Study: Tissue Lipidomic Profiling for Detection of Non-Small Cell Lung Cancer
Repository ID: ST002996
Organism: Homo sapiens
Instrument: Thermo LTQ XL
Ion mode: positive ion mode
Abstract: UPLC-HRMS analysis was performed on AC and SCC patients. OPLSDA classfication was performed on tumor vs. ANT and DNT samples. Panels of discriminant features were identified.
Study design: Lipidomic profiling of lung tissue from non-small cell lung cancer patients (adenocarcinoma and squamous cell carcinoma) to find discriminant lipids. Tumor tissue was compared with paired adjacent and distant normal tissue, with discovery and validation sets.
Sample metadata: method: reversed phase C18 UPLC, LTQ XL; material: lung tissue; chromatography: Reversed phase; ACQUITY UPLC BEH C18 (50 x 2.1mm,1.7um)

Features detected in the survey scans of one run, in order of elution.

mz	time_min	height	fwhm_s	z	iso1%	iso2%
810.7750	9.99	3.2e4	15	-	-	-
169.0216	10.01	1.7e5	4	-	-	-
810.6529	10.01	1.5e5	12	-	-	-
838.5573	10.01	1.4e5	22	1	47	-
761.6343	10.01	1.4e5	16	-	-	-
760.6868	10.01	1.1e5	14	1	35	-
760.7031	10.01	9.5e4	16	-	-	-
760.4592	10.01	9.3e4	12	-	-	-
760.4782	10.01	8.5e4	18	1	57	-
810.4703	10.01	5.9e4	8	-	-	-
810.7102	10.01	5.2e4	16	-	-	-
811.5332	10.01	4.6e4	14	-	-	-
760.3110	10.01	2.8e4	13	-	-	-
1431.1254	10.01	2.5e4	9	1	136	-
760.6544	10.02	1.9e5	22	1	43	-
174.4675	10.02	1.4e5	8	-	-	-
174.5789	10.02	1.3e5	8	-	-	-
761.5043	10.02	5.5e4	9	-	-	-
760.8544	10.02	4.2e4	7	-	-	-
731.5687	10.02	3.7e4	6	-	-	-
169.1323	10.02	3.0e4	13	-	-	-
196.2515	10.02	3.0e4	12	-	-	-
747.5374	10.02	3.0e4	21	-	-	-
174.6897	10.02	2.9e4	10	-	-	-
1491.1841	10.04	2.1e5	13	1	88	41
760.5321	10.04	2.0e5	16	1	56	-
760.6479	10.04	1.9e5	18	1	43	-
760.6710	10.04	1.5e5	17	1	26	-
760.6950	10.04	1.0e5	17	1	41	-
816.5632	10.04	8.8e4	16	1	34	-
761.6526	10.04	8.7e4	20	-	-	-
731.5763	10.04	6.8e4	10	-	-	-
761.6768	10.04	6.3e4	14	-	-	-
731.6407	10.04	6.0e4	12	-	-	-
190.3994	10.04	5.2e4	20	-	-	-
811.6718	10.04	4.6e4	6	-	-	-
202.9034	10.04	3.6e4	20	-	-	-
760.9217	10.04	3.4e4	9	-	-	-
1457.1418	10.04	3.1e4	9	1	103	-
197.2885	10.04	3.0e4	14	-	-	-
